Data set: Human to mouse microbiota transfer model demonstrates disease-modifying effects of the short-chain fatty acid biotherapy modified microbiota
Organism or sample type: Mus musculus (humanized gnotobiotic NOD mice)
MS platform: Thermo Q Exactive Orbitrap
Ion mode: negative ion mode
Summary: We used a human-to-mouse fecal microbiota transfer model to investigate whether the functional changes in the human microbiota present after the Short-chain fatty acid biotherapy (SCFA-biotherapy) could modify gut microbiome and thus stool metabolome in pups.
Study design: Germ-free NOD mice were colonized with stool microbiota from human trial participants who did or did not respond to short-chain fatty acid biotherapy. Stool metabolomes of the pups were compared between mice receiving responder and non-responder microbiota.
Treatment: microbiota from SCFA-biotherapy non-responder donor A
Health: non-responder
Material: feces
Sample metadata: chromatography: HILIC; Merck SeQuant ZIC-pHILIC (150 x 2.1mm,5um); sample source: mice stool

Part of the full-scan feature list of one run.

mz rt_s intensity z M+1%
350.1208 687 9.3e5 - -
325.1530 687 4.0e5 - -
187.0248 687 3.5e5 - -
349.0902 687 3.0e5 - -
360.1292 687 2.8e5 - -
213.0880 688 2.6e5 - -
412.1240 688 2.3e5 - -
150.0422 689 4.3e5 - -
236.0234 689 2.7e5 - -
348.1294 689 2.5e5 - -
209.0125 690 9.7e5 - -
292.0497 690 9.2e5 - -
267.0500 690 6.3e5 - -
389.1728 690 5.3e5 1 31
323.1258 690 2.8e5 - -
175.0612 691 1.9e6 1 9
172.0616 691 9.3e5 - -
313.1049 691 8.1e5 - -
218.0756 691 7.7e5 - -
214.0828 691 4.1e5 - -
368.0824 691 3.3e5 - -
495.1455 691 2.3e5 - -
514.3245 692 1.8e6 1 33
378.1402 692 3.9e5 - -
87.0087 692 3.5e5 - -
373.2084 692 3.2e5 - -
223.0458 692 3.2e5 - -
203.0132 693 2.9e5 - -
386.0927 693 2.4e5 - -
203.0828 694 2.3e6 - -
185.0931 694 5.5e5 - -
199.0249 694 4.4e5 - -
345.0982 694 3.3e5 - -
239.0675 694 3.1e5 - -
238.0955 694 2.9e5 - -
171.0411 695 9.2e5 - -
197.0455 695 8.2e5 - -
184.0978 695 5.5e5 - -
343.1631 696 9.6e5 - -
463.1837 696 2.7e5 - -
216.1135 697 1.9e6 - -
259.1300 697 1.8e6 1 13
204.0874 697 7.0e5 - -
225.0646 697 4.4e5 - -
385.1101 697 4.1e5 - -
243.0507 697 3.7e5 - -
198.0883 697 2.8e5 - -
249.1092 697 2.5e5 - -
505.1571 697 2.4e5 - -
310.0949 698 8.0e5 - -
276.0487 698 3.9e5 - -
275.0892 698 3.7e5 - -
353.0846 698 3.2e5 - -
334.1135 698 3.2e5 - -
320.0782 698 2.9e5 - -
243.0872 698 2.5e5 - -
283.0787 698 8.7e5 - -
126.9872 698 2.6e5 - -
326.0877 698 2.6e5 - -
375.1406 698 2.3e5 - -
410.1317 699 1.2e6 1 27
147.0299 699 8.7e5 - -
187.1088 699 8.2e5 - -
321.0612 699 5.9e5 - -
175.0247 699 5.1e5 - -
740.4932 699 4.9e5 1 51
256.1667 699 3.8e5 - -
121.0294 699 3.6e5 - -
223.0283 699 3.6e5 - -
228.0513 699 3.5e5 - -
164.0353 699 3.2e5 - -
180.0666 699 3.1e5 - -
202.1197 699 2.7e5 - -
173.0453 699 2.6e5 - -
432.1153 699 2.4e5 - -
131.0349 700 7.8e5 - -
414.1391 700 5.6e5 - -
116.0353 700 3.6e5 - -
511.1773 700 2.9e5 - -
311.0992 700 2.8e5 - -
304.0413 700 2.5e5 - -
369.1660 700 2.2e5 - -
193.0717 701 1.0e6 - -
129.0193 701 5.9e5 - -
343.2098 701 3.1e5 - -
269.0785 702 5.9e5 - -
172.9914 702 3.4e5 - -
330.1183 702 2.5e5 - -
272.0902 703 4.6e5 - -
216.0597 703 4.5e5 - -
167.0350 703 3.1e5 - -
256.0593 703 2.7e5 - -
223.0720 703 2.4e5 - -
415.1839 703 2.4e5 - -
391.1349 704 2.4e5 - -
307.0857 705 1.9e6 - -
211.0282 705 9.1e5 - -
267.0723 706 2.4e6 - -
133.0506 706 1.2e6 - -
343.1024 706 2.8e5 - -
